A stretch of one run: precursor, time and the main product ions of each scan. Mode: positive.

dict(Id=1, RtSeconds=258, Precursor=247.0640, mz=[124.0752,142.0759,145.0650,145.0805,146.0943,160.1135,188.1438,190.0841,201.1337,214.1036], abundance=[17.5,14.3,12.4,12.2,19.7,100.0,14.8,18.1,18.3,13.5])

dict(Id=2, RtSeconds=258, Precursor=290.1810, mz=[119.0903,191.1260,206.1238,216.1471,221.1322,244.2107,245.1284,248.2058,272.2063,273.2144], abundance=[43.4,40.9,39.0,48.9,50.4,55.3,33.2,31.7,100.0,44.8])

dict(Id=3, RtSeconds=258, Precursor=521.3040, mz=[124.1160,149.0263,192.1662,204.1462,390.2245,395.2069,441.1709,449.2494,457.2477,488.2663], abundance=[100.0,57.7,56.7,51.9,64.2,53.9,63.5,71.2,61.6,86.5])

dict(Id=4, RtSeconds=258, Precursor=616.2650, mz=[85.0273,97.0291,127.0388,141.0253,145.0552,163.0629,177.0412,321.1000,331.0945,581.2736], abundance=[19.7,16.0,14.4,35.6,20.8,100.0,14.8,18.4,13.4,13.2])

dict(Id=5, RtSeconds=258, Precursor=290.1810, mz=[69.0746,141.1098,175.1298,191.1210,206.1229,208.1357,209.1258,220.1399,244.1728,272.2011], abundance=[18.2,20.1,18.2,17.9,24.6,23.4,17.6,29.8,18.2,100.0])

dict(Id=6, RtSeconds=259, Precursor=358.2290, mz=[112.1142,138.1287,149.0229,166.1233,184.1351,207.0644,210.1675,231.1264,258.1716,358.2253], abundance=[9.7,8.2,24.9,57.9,100.0,9.9,8.0,17.4,14.8,7.9])

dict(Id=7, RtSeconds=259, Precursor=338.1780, mz=[55.0156,86.0975,98.0993,112.1147,137.1046,162.1314,252.1419,256.1674,256.1807,295.1443], abundance=[69.1,56.7,50.4,100.0,55.8,55.3,60.2,52.2,51.3,65.5])

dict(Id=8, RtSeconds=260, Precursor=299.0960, mz=[100.1098,114.0913,114.0998,115.0557,128.0688,141.1128,148.1317,154.1217,182.1536,282.2404], abundance=[9.2,100.0,20.5,10.8,15.1,24.4,17.2,11.1,24.0,9.2])

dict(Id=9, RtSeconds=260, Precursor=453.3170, mz=[100.1120,209.1652,210.1485,210.1597,326.2867,336.2264,337.0224,434.3220,435.3336,436.2922], abundance=[17.9,33.6,31.1,25.7,13.4,12.4,10.0,11.0,100.0,11.6])

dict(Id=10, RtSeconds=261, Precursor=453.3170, mz=[207.1155,209.1614,209.1716,210.1519,337.0228,435.3222,435.3376,435.3539,436.3352,436.3495], abundance=[31.3,38.1,54.2,97.5,100.0,50.2,76.1,66.7,29.9,30.3])

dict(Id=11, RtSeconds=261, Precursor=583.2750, mz=[86.0954,187.1449,351.0748,386.7319,454.1887,460.7144,465.2451,522.1998,525.2731,547.1882], abundance=[40.6,39.6,50.0,53.8,50.0,69.8,46.2,48.1,100.0,48.1])

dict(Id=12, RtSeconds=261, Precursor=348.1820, mz=[91.0539,114.0919,149.0258,174.1555,204.9824,225.1389,227.1316,235.1516,249.1325,314.2353], abundance=[48.9,43.0,100.0,43.7,76.3,43.7,80.0,53.3,40.0,37.8])

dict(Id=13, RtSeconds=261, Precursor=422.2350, mz=[207.0562,227.1457,235.1398,261.1272,273.0966,293.1987,347.1825,377.2258,387.2346,422.2339], abundance=[33.6,38.1,33.7,40.4,35.2,46.2,38.1,43.3,63.8,100.0])

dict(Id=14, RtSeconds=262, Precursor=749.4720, mz=[159.0514,568.5592,601.6601,621.2746,638.1675,662.8669,667.8705,715.1979,743.3642,749.4772], abundance=[4.6,4.6,4.5,5.1,4.6,4.2,3.3,3.9,4.1,100.0])

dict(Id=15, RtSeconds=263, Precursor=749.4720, mz=[386.9855,430.1871,441.1924,491.3430,590.2164,594.1147,612.8335,639.7981,669.7267,749.4766], abundance=[3.6,5.2,3.8,3.6,3.6,5.0,3.6,5.0,3.9,100.0])

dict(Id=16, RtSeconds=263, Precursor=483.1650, mz=[114.1057,131.1318,208.0655,291.0642,309.0745,362.0046,385.9808,430.1358,448.1699,465.1723], abundance=[78.2,40.3,25.5,100.0,90.5,30.5,25.5,31.3,29.6,58.0])

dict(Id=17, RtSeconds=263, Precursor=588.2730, mz=[329.1101,391.1066,413.2287,414.1844,431.1325,454.1290,527.2525,535.2867,540.5938,571.2239], abundance=[55.0,83.7,73.3,51.3,75.0,58.8,53.8,100.0,51.3,92.5])

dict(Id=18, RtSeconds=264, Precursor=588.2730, mz=[136.0782,194.0623,323.0796,331.1709,391.0994,430.1752,500.2525,562.8693,571.2947,588.2809], abundance=[13.0,11.2,11.9,18.6,22.3,25.8,11.7,14.1,14.9,100.0])

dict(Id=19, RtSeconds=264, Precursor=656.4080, mz=[313.2140,368.1898,382.1274,443.2393,581.4013,620.4012,621.4031,638.4041,638.4211,639.4147], abundance=[14.1,16.4,16.4,16.4,25.0,57.2,48.7,38.7,100.0,27.1])

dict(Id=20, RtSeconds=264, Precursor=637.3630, mz=[157.1162,279.1385,294.1480,353.1550,453.1285,463.1470,476.6941,487.8214,530.2815,601.2935], abundance=[64.6,62.0,49.4,53.2,70.9,100.0,45.6,72.1,65.8,45.6])

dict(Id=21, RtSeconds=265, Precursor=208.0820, mz=[84.9602,150.0302,152.0606,165.0709,165.0847,166.0739,191.0753,192.0804,193.0900,194.0939], abundance=[61.7,6.0,18.0,24.0,8.5,7.5,9.9,14.9,100.0,12.5])

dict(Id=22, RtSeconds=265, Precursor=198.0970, mz=[72.9854,81.9586,91.0572,117.0757,129.0749,158.0928,158.1070,182.0977,184.1170,196.1224], abundance=[32.1,28.7,34.5,28.7,38.1,28.6,51.3,100.0,27.3,51.7])

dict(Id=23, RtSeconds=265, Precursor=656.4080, mz=[160.1024,313.2150,426.3030,535.1661,556.4297,620.4096,621.4048,626.2547,638.4205,639.4114], abundance=[12.3,17.0,16.4,14.3,18.6,31.0,16.1,16.8,100.0,59.5])

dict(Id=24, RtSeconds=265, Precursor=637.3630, mz=[206.1034,215.1445,311.2113,353.1124,419.7477,426.3202,476.1619,512.0525,554.3063,599.0364], abundance=[70.1,100.0,57.2,54.5,63.6,61.0,64.9,62.4,74.0,85.7])

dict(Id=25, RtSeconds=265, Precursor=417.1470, mz=[158.1607,273.1298,280.2247,355.1784,363.3067,364.2899,371.2334,381.3131,382.3247,399.3292], abundance=[36.1,42.6,34.1,100.0,53.6,53.1,59.0,62.9,43.9,89.2])

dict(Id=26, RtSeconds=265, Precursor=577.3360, mz=[103.0836,125.1020,148.0462,313.1620,319.1316,509.2674,533.2291,559.3342,559.3595,560.1923], abundance=[44.1,36.0,35.4,31.0,46.6,32.3,33.5,76.9,100.0,33.5])

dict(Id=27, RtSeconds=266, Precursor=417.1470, mz=[82.0751,114.0900,240.1259,256.2305,283.1063,290.1422,346.2749,355.1823,364.2890,399.3212], abundance=[32.8,35.6,50.4,33.7,31.8,34.7,33.9,100.0,56.1,80.8])

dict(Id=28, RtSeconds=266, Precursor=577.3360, mz=[116.0794,151.1187,316.1235,342.2112,344.1017,420.0786,559.3193,559.3365,559.3574,560.3535], abundance=[32.5,39.4,30.3,27.4,30.3,26.8,26.8,54.8,100.0,25.7])

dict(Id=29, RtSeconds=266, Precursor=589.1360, mz=[258.1211,311.1828,312.2009,337.1311,391.1041,392.1017,485.5486,537.1299,571.1950,571.3547], abundance=[18.8,25.3,18.8,17.0,100.0,20.9,14.6,14.9,17.3,21.5])

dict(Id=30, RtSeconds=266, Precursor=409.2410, mz=[72.0814,202.0880,218.1230,251.1402,284.1700,285.1510,356.2270,357.2187,373.2470,391.2613], abundance=[30.5,28.3,28.5,24.4,57.2,33.6,100.0,35.1,39.3,41.5])

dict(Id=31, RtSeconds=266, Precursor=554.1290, mz=[140.0470,141.0544,169.0473,233.1293,242.0777,329.0869,330.0882,330.1035,523.1330,524.1403], abundance=[16.4,24.5,55.8,20.5,19.9,49.5,38.4,31.7,100.0,25.1])

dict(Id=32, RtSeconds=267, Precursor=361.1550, mz=[104.0746,131.0902,151.0909,208.1310,229.1047,245.1440,273.1258,303.1701,303.1830,304.1869], abundance=[16.0,16.0,22.1,15.7,25.3,20.5,27.5,66.8,100.0,47.6])

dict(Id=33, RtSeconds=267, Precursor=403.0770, mz=[283.0615,283.0750,284.0667,313.0728,314.0803,337.0689,343.0803,367.0832,368.0892,385.0898], abundance=[12.5,4.5,4.4,43.6,7.6,23.5,6.1,100.0,14.1,6.8])

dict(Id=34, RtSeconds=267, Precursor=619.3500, mz=[251.1663,252.0574,253.8534,365.6931,380.1142,442.2675,547.2509,570.6060,574.2848,602.2722], abundance=[100.0,40.5,36.4,42.1,30.6,41.3,62.0,52.1,47.9,31.4])

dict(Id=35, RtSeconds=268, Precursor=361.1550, mz=[116.0768,127.1112,213.1636,215.0446,245.1302,273.1235,273.1317,303.1775,303.1952,304.1996], abundance=[17.2,17.2,16.0,24.9,16.7,55.9,21.4,100.0,26.5,14.7])

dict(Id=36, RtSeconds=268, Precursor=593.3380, mz=[105.0742,233.1770,305.1389,411.3006,415.1531,419.1699,422.2238,502.2134,517.0160,585.9233], abundance=[37.3,59.1,36.4,37.3,88.1,53.6,42.7,36.4,100.0,41.8])

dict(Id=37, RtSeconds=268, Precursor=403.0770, mz=[283.0594,284.0645,313.0724,325.0743,337.0740,343.0778,367.0818,368.0936,385.0934,386.1016], abundance=[25.2,8.5,36.9,8.7,23.3,12.5,100.0,12.9,28.8,8.2])

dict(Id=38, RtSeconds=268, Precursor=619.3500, mz=[179.1136,227.0478,266.8991,479.5521,513.1299,569.8679,583.2748,601.3275,602.2522,606.2918], abundance=[47.8,40.8,25.5,100.0,31.2,46.5,33.8,28.0,28.0,35.7])

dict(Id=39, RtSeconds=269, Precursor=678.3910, mz=[124.0865,242.1531,356.9479,478.3804,494.3007,521.6974,578.3906,579.4012,634.4224,634.4473], abundance=[7.8,7.8,8.4,10.3,8.2,14.4,100.0,11.6,38.9,15.9])

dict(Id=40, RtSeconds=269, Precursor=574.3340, mz=[141.1037,198.1552,234.1818,291.1301,377.2915,379.7079,521.3213,521.3426,539.3141,557.3483], abundance=[51.4,52.4,54.4,66.0,66.0,100.0,85.6,97.1,52.4,76.1])

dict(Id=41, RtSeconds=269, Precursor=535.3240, mz=[129.1174,203.1534,250.1228,261.2076,295.2126,373.2623,391.2596,460.2946,477.1524,525.8839], abundance=[76.4,100.0,54.2,58.3,83.3,83.3,58.3,80.6,73.6,65.3])

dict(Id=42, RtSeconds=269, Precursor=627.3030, mz=[227.1758,288.1648,441.2014,441.2503,456.4722,494.2223,583.2900,603.6098,610.2418,618.4163], abundance=[78.7,56.0,69.3,85.3,100.0,62.7,82.6,70.6,66.6,58.6])

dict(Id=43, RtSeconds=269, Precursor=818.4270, mz=[105.0761,187.1055,217.1340,219.1197,413.6876,446.1730,709.3712,713.6675,800.3127,818.4178], abundance=[24.7,36.4,21.2,14.5,25.2,31.1,12.0,12.5,12.3,100.0])

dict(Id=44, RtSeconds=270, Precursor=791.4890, mz=[251.0994,488.1631,530.2349,562.8713,569.7026,742.7881,747.4865,747.5344,759.2396,791.4839], abundance=[3.4,3.2,3.6,3.4,4.5,6.5,3.2,3.1,4.4,100.0])

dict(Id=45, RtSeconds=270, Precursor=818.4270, mz=[187.1054,187.1136,282.1870,626.5759,661.3644,724.8637,725.3919,796.5424,816.3790,818.4209], abundance=[22.0,25.3,12.9,11.0,15.3,11.7,18.4,13.6,11.3,100.0])

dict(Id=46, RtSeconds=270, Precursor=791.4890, mz=[232.0762,313.1536,339.1680,391.1910,626.2258,736.0080,739.4275,747.5154,748.5186,791.4945], abundance=[3.3,3.1,3.5,3.6,4.0,6.5,3.2,3.4,3.7,100.0])

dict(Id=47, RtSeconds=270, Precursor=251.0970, mz=[83.0502,91.0545,97.0649,117.0700,117.0802,119.0515,121.0635,131.0866,139.0372,209.1172], abundance=[74.5,26.2,14.4,17.2,15.8,17.7,17.1,55.3,18.3,100.0])

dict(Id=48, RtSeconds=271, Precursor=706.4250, mz=[230.1566,262.1227,374.7625,419.1314,431.0967,490.2982,527.5845,616.1624,688.4550,689.2429], abundance=[47.6,39.8,50.5,34.9,39.8,37.9,55.4,32.0,39.8,100.0])

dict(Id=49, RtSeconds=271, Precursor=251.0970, mz=[83.0499,91.0530,105.0696,117.0671,117.0767,119.0882,121.0673,131.0841,208.1088,209.1210], abundance=[25.5,21.3,48.9,22.6,18.5,16.9,21.1,48.0,17.9,100.0])

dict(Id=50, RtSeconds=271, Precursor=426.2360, mz=[72.0822,114.0924,184.1750,209.0721,231.1472,288.0979,340.2664,380.2615,391.2474,426.2336], abundance=[86.4,65.0,96.4,57.9,53.9,60.9,79.3,83.0,58.9,100.0])

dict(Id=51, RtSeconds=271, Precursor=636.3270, mz=[103.0389,133.0844,147.0663,191.0913,191.1012,235.1188,619.3135,619.4323,622.2858,636.3248], abundance=[100.0,19.1,42.1,22.2,43.4,27.5,18.5,18.8,22.5,41.0])

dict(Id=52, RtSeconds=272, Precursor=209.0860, mz=[79.0563,105.0726,116.0730,123.0517,128.0375,145.1084,149.0972,154.0669,155.0673,155.0891], abundance=[100.0,61.9,76.0,41.6,35.9,38.0,35.9,49.3,42.3,35.9])

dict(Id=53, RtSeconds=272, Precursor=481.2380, mz=[157.1201,323.2603,325.1578,356.1807,371.2393,388.2494,416.2282,428.2075,464.2647,464.2812], abundance=[55.5,60.5,100.0,81.5,72.8,87.6,76.5,58.0,69.2,57.9])

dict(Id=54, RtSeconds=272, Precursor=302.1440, mz=[120.0791,186.1290,212.1456,220.1325,228.1729,256.1627,256.1763,257.1764,284.1591,284.1681], abundance=[39.7,69.1,31.0,37.7,38.2,30.6,100.0,45.4,37.1,36.0])

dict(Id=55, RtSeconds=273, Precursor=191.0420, mz=[68.9838,91.0590,102.0519,105.0784,117.0698,147.0482,151.0542,161.0665,162.1019,189.0757], abundance=[18.1,34.6,16.8,33.1,17.8,20.7,100.0,22.0,21.4,23.3])

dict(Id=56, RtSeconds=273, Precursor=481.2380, mz=[118.0914,173.1101,207.1455,284.2050,363.0797,367.2087,418.2733,420.3783,440.2019,446.2493], abundance=[69.9,68.2,74.6,82.6,79.4,100.0,95.3,57.2,95.3,77.8])

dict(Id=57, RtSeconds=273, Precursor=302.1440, mz=[120.0820,158.0657,186.1274,201.1482,221.1381,223.1667,228.1812,238.1581,256.1715,284.1705], abundance=[41.7,23.3,67.6,36.1,34.0,43.9,59.4,29.3,100.0,43.0])

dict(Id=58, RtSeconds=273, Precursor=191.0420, mz=[79.0540,93.0680,93.0730,105.0683,117.0721,119.0920,133.0680,136.1148,147.0488,151.0586], abundance=[35.8,47.4,49.2,37.3,38.7,54.3,44.9,53.4,100.0,47.5])

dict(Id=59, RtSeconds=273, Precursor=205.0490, mz=[136.0217,151.0302,151.0387,163.0328,164.0370,203.0641], abundance=[29.2,4.1,3.5,100.0,7.8,7.7])

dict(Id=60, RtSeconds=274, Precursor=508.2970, mz=[155.1141,155.1251,172.1442,173.1583,250.1229,309.2008,352.6861,387.9650,491.2499,508.2944], abundance=[45.3,24.0,100.0,10.4,9.9,63.7,11.2,12.8,12.8,32.9])

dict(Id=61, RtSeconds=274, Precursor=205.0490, mz=[109.0105,119.0831,136.0233,137.0238,151.0347,163.0323,164.0386,175.0330,203.0630], abundance=[2.0,2.0,17.4,2.2,14.1,100.0,4.3,2.3,9.0])

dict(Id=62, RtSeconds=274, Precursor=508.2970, mz=[155.1142,155.1242,172.1456,309.1962,309.2113,337.1884,386.1467,449.2402,449.2604,450.2546], abundance=[25.3,20.8,100.0,43.0,8.0,8.5,6.1,6.8,7.4,21.1])

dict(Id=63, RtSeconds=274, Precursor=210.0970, mz=[133.1091,134.0264,141.0721,153.0726,155.0872,169.1010,181.0877,194.0967,195.1084,196.1079], abundance=[11.3,12.5,24.9,10.4,14.3,16.5,30.3,11.0,100.0,16.1])

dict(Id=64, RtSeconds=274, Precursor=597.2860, mz=[265.0915,274.1637,285.1255,361.0745,388.2522,402.1580,413.1886,421.2222,422.2271,579.3932], abundance=[14.7,12.6,19.2,20.1,13.5,17.0,19.0,100.0,18.1,17.8])

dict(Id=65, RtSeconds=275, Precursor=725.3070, mz=[178.0549,213.1237,340.0670,393.1304,431.2344,489.7194,577.2742,591.1342,667.3273,690.3354], abundance=[41.3,54.4,42.4,51.1,39.1,100.0,39.1,41.3,90.3,45.7])

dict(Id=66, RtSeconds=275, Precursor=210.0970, mz=[77.0438,109.1079,125.1399,153.0718,153.1182,180.9867,195.1036,195.1172,196.1053,208.1135], abundance=[18.9,19.5,39.0,19.2,19.2,26.8,100.0,17.4,33.9,19.9])

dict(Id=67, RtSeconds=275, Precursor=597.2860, mz=[118.0380,187.1112,339.2266,353.1077,421.2069,421.2212,422.2324,470.6636,552.8239,579.3757], abundance=[49.8,78.8,83.5,45.4,44.3,100.0,74.0,71.4,70.7,66.7])

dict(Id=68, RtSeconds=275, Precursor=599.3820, mz=[114.0966,228.1610,239.0723,341.2404,358.2639,454.3238,454.3412,468.3033,581.3882,582.3943], abundance=[64.5,92.8,100.0,63.9,54.0,67.3,48.3,92.8,83.2,78.2])

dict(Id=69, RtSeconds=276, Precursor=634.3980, mz=[287.1069,433.2196,458.2488,458.2620,459.2484,492.7034,501.7258,521.2272,617.1619,629.2883], abundance=[34.2,35.8,100.0,76.1,92.8,34.2,38.3,52.1,46.4,85.5])

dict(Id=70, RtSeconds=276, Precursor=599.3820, mz=[174.1513,228.1579,228.1692,341.2399,454.3335,468.3228,539.2425,581.3931,582.3848,582.4097], abundance=[41.5,95.6,71.6,93.9,76.5,98.4,36.1,100.0,68.9,36.7])

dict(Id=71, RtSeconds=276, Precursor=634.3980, mz=[167.0564,213.1197,293.1718,458.2554,459.2656,470.0755,496.2769,498.2027,535.1763,577.2854], abundance=[34.6,46.2,35.4,100.0,50.8,37.7,40.0,35.4,40.0,36.2])

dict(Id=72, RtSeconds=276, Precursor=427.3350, mz=[170.1578,198.1571,210.1786,226.1993,297.2543,314.2722,314.2873,340.2573,410.3315,410.3489], abundance=[100.0,54.0,43.1,46.2,75.1,47.7,44.2,59.9,53.8,80.3])

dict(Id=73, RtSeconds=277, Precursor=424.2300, mz=[98.0736,131.0485,259.7528,309.1986,310.2018,336.2352,389.2501,407.2388,407.2549,424.2299], abundance=[21.4,22.6,19.3,100.0,25.2,16.3,25.7,19.6,19.9,20.2])

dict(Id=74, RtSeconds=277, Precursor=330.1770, mz=[91.0600,145.1461,205.1330,211.1384,282.1864,282.1993,283.1882,284.1192,285.1250,285.1831], abundance=[9.2,8.5,8.5,14.3,100.0,24.1,24.2,75.0,12.9,15.9])

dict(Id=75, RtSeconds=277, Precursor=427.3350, mz=[138.1420,170.1563,196.1743,198.1457,198.1579,230.2213,314.2773,356.2627,409.3671,410.3474], abundance=[69.4,69.4,52.9,100.0,99.1,56.3,72.0,48.2,63.3,62.1])

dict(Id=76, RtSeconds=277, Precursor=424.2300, mz=[114.0955,250.1246,309.1862,309.1979,310.2104,333.0932,365.2012,389.2465,397.3047,407.2547], abundance=[18.1,49.2,25.5,100.0,15.3,20.4,15.8,24.9,17.0,23.5])

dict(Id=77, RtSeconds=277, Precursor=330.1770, mz=[109.1046,144.0466,154.1225,154.9115,163.1162,210.1357,259.1517,282.1918,283.1956,284.1183], abundance=[10.2,20.8,11.7,9.8,16.6,12.9,11.5,100.0,16.6,59.0])

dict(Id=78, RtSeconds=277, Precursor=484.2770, mz=[130.0899,138.0962,177.1048,213.1963,368.2276,438.0948,438.2805,438.2994,439.2043,448.1153], abundance=[45.2,36.1,29.0,38.1,30.3,32.3,29.7,100.0,30.3,47.1])

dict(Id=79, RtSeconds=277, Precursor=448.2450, mz=[125.1059,149.1357,258.0970,266.0470,378.1335,383.0272,390.1360,404.2919,430.2433,431.1785], abundance=[75.3,93.8,60.5,60.5,58.0,76.6,100.0,62.9,86.4,65.9])

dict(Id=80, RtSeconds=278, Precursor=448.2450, mz=[145.0890,209.0491,245.1071,246.9376,268.1920,348.2259,348.6745,366.2495,413.2583,448.2417], abundance=[35.4,34.7,74.2,54.4,36.1,38.3,100.0,34.0,49.7,71.1])

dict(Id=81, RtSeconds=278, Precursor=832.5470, mz=[445.2356,609.4306,651.3915,722.4405,765.3429,767.8129,817.7413,824.6840,824.8061,832.5540], abundance=[1.7,1.2,1.6,1.2,1.2,1.8,2.1,1.7,1.9,100.0])

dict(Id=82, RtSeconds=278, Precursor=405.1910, mz=[107.1072,141.1192,155.0735,155.1310,324.1309,347.1705,347.2043,358.2123,388.1570,388.2591], abundance=[12.5,11.3,13.8,15.5,13.3,28.5,100.0,10.8,13.3,10.8])

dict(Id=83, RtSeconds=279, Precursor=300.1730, mz=[100.0428,100.1103,109.0692,112.1107,114.0963,141.1139,144.0264,149.0293,177.8643,178.1353], abundance=[17.8,27.7,18.7,17.8,100.0,22.1,18.7,28.6,17.2,30.6])

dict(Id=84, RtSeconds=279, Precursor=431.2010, mz=[156.1347,168.1055,171.1106,174.1005,177.1113,208.1366,261.1349,267.0956,316.2000,431.1972], abundance=[58.7,46.4,58.7,67.0,65.0,77.3,100.0,61.2,54.7,56.7])

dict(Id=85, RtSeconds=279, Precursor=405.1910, mz=[71.0899,135.0858,201.1355,210.1550,256.1316,264.1442,284.1437,302.1854,347.2026,364.2879], abundance=[21.8,26.0,46.0,43.2,24.5,31.5,24.1,28.0,100.0,24.9])

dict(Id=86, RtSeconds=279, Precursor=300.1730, mz=[95.0583,100.1119,114.0871,114.0951,133.1030,141.1170,145.1068,149.0259,182.1690,183.1731], abundance=[100.0,85.5,89.8,85.8,62.8,66.1,82.8,72.0,89.8,63.1])

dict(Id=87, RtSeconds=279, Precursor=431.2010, mz=[108.0488,114.0886,114.0986,138.1382,261.1271,261.1406,311.0647,377.2685,395.2841,415.2499], abundance=[55.0,65.2,66.3,61.8,84.3,60.1,52.8,70.8,52.4,100.0])

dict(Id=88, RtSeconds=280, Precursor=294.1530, mz=[97.0834,112.1156,145.0148,149.0250,195.1095,207.1794,208.1133,210.1275,279.1573,279.1713], abundance=[21.3,23.7,14.9,18.7,13.3,12.3,100.0,13.3,40.6,66.2])

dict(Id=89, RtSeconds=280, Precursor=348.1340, mz=[69.0746,114.0900,119.0878,175.0787,182.1558,217.0487,258.2210,284.2062,291.1242,330.1582], abundance=[28.9,18.4,14.4,23.0,19.9,15.5,16.2,24.4,100.0,14.4])

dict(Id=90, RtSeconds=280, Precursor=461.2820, mz=[189.1247,191.1510,211.1584,247.0458,251.1210,258.1630,357.1206,380.8222,399.2319,443.1566], abundance=[57.0,55.8,76.7,100.0,55.8,62.8,58.4,98.8,86.0,84.9])

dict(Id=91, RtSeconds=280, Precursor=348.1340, mz=[109.0670,114.0917,128.0213,191.0852,214.1307,215.1296,224.1154,239.1489,291.1124,291.1273], abundance=[22.0,42.7,25.9,21.2,22.0,21.2,20.3,19.0,31.7,100.0])

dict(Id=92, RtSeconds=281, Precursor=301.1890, mz=[95.0597,100.0423,100.1157,123.0070,161.0271,178.0904,182.1647,220.1369,225.1703,268.0791], abundance=[72.9,32.6,40.5,40.0,30.8,39.1,31.7,100.0,30.8,37.2])

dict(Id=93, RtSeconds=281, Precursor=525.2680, mz=[259.1108,347.1603,370.2487,379.1581,382.3109,387.1331,399.1419,453.2674,454.8616,472.2254], abundance=[81.8,65.1,63.6,74.2,75.8,81.8,59.1,72.7,100.0,68.2])

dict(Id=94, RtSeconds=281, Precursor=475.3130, mz=[130.0887,223.1351,259.0965,259.2029,271.1996,293.2122,294.2130,343.2298,458.3237,475.3103], abundance=[60.1,25.5,20.7,38.0,47.5,100.0,23.7,37.4,21.6,26.4])

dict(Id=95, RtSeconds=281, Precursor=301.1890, mz=[100.0432,100.1120,100.1181,114.0952,128.0701,161.0646,199.1431,220.1236,243.1107,301.1859], abundance=[51.4,100.0,54.6,63.6,60.9,43.3,64.3,41.3,70.4,43.3])

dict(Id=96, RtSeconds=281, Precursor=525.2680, mz=[125.0963,168.1351,226.2095,256.1348,329.0842,375.2162,401.2321,453.2661,507.2402,507.3051], abundance=[37.7,46.2,70.8,64.2,37.7,37.7,46.2,38.7,39.6,100.0])

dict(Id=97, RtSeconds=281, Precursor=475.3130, mz=[89.0650,128.0779,130.0910,196.1811,259.2001,271.2035,293.2073,293.2235,331.2230,343.2218], abundance=[18.7,26.6,22.1,20.9,17.1,59.1,100.0,45.1,36.9,21.4])

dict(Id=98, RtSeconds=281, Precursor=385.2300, mz=[114.0938,148.1370,155.1334,182.1155,196.1721,210.1496,213.2040,268.2135,326.2701,385.2296], abundance=[100.0,18.1,38.4,19.7,38.0,15.6,16.6,18.1,24.9,24.0])

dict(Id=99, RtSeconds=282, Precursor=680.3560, mz=[103.0362,103.0427,133.0851,133.0922,147.0639,191.0873,191.0992,221.1371,279.1529,339.2138], abundance=[73.6,100.0,36.5,19.2,35.8,19.0,27.7,16.7,20.4,21.3])

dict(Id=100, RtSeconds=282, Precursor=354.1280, mz=[114.0963,144.1338,205.0993,212.1410,244.0662,252.1425,308.2010,308.2141,325.1470,337.1608], abundance=[28.1,23.5,24.0,39.6,26.3,30.0,100.0,49.3,27.7,24.0])

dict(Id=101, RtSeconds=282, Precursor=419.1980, mz=[114.0897,126.0988,156.1377,159.0589,165.1365,209.1345,215.0468,215.0629,309.1577,361.1816], abundance=[48.6,49.4,46.8,49.4,71.5,67.5,46.8,69.7,51.2,100.0])

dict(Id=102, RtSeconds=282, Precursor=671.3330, mz=[103.0435,353.1671,389.1467,393.2839,453.1944,538.1660,578.3007,598.1277,610.2330,635.2712], abundance=[57.2,61.1,44.2,67.5,100.0,52.0,66.2,48.1,61.1,70.1])

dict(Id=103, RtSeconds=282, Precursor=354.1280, mz=[91.0586,114.0953,142.1033,182.1588,209.1118,249.1225,251.1343,252.1603,308.1990,309.1347], abundance=[14.8,16.8,14.5,13.6,15.1,21.1,15.6,15.6,100.0,16.5])

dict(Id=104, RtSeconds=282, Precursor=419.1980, mz=[114.0914,125.1012,161.0447,176.1140,265.1169,320.2362,361.1914,378.2367,384.2423,401.2395], abundance=[54.8,67.3,66.3,75.9,56.7,67.3,100.0,83.7,61.5,67.3])

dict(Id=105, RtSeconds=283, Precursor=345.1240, mz=[114.0935,148.1322,213.2035,231.0832,246.1206,272.1495,287.1436,295.1372,300.1961,309.2209], abundance=[32.4,70.2,24.3,88.8,35.8,28.2,100.0,27.2,32.0,31.5])

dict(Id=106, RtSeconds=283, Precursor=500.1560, mz=[113.0718,310.0725,326.1528,336.0489,337.0594,448.1136,459.3171,461.7095,482.1718,483.1717], abundance=[72.6,81.8,24.3,96.8,25.4,35.7,35.7,31.5,72.9,100.0])

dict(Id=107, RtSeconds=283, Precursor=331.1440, mz=[209.0936,215.1265,227.1044,227.1147,259.1442,260.1619,268.1435,273.1658,291.1317,291.1680], abundance=[57.2,35.5,88.2,61.4,61.4,46.4,36.8,100.0,43.7,48.6])

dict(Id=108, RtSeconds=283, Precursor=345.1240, mz=[114.0907,135.0582,221.0603,225.0912,231.0913,247.0586,264.1646,286.1904,287.1471,327.1394], abundance=[44.3,42.9,47.7,75.0,55.9,42.9,47.7,47.1,100.0,57.3])

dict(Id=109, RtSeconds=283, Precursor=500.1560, mz=[113.0725,301.2682,308.0604,310.0742,336.0434,405.1195,423.1028,482.1546,482.1716,483.1766], abundance=[39.4,22.1,18.7,100.0,19.6,21.7,23.6,31.1,85.4,17.8])

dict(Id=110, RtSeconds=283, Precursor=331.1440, mz=[164.1522,165.0953,209.0985,217.1144,227.1070,227.1154,228.1073,259.1571,285.1925,296.2094], abundance=[14.6,11.3,67.0,16.1,100.0,28.3,15.3,29.7,11.8,15.1])

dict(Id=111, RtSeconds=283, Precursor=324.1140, mz=[95.0725,100.1159,101.0561,101.0636,107.0574,186.1115,214.8459,226.1512,242.0851,242.1097], abundance=[27.7,26.4,28.2,100.0,16.0,51.6,19.6,29.9,18.2,16.3])

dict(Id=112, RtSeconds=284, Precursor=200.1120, mz=[154.0657,156.0818,157.0896,158.0936,172.0765,184.1122,185.1193,186.1224], abundance=[4.5,7.9,9.8,2.7,5.3,100.0,62.9,4.0])

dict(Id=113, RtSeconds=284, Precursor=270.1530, mz=[91.0557,91.0634,96.0869,114.0935,119.0864,126.0969,135.0887,212.1537,213.1510,252.1849], abundance=[12.7,12.3,19.3,36.7,11.4,14.2,20.8,60.2,100.0,12.1])

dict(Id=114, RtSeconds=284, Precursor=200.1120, mz=[154.0657,156.0824,157.0882,158.1025,172.0767,184.1122,185.1195,186.1248], abundance=[2.9,5.6,8.9,2.4,2.7,100.0,57.4,4.3])

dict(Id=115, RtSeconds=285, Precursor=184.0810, mz=[128.0635,141.0745,143.0748,154.0645,154.0739,168.0823,169.0887,169.1013,170.0947,182.0990], abundance=[81.1,20.0,24.6,34.1,17.2,94.9,100.0,23.2,16.5,62.3])

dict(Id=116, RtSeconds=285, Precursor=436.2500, mz=[149.0162,279.2194,293.1116,322.2442,322.2589,323.2401,362.2378,377.1684,418.2499,436.2455], abundance=[15.3,27.5,27.9,100.0,67.6,16.0,15.3,23.3,16.4,32.5])

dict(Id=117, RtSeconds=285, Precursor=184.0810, mz=[128.0631,129.0696,141.0603,143.0755,155.0889,157.0919,168.0813,169.0930,182.0925,182.1006], abundance=[100.0,35.6,26.9,20.8,19.4,41.9,96.0,33.4,16.9,21.5])

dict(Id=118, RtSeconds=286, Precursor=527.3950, mz=[86.1043,127.0785,155.0799,241.1612,327.1450,328.2324,382.2927,441.2086,473.3221,510.3061], abundance=[100.0,58.6,52.8,51.7,56.3,66.6,60.9,69.0,74.7,91.6])

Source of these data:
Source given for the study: cover crops
Preparation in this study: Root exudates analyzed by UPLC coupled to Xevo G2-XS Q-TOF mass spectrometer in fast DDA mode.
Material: root exudate
Title: CoverCrop RootExudates LCMS/MS DDA
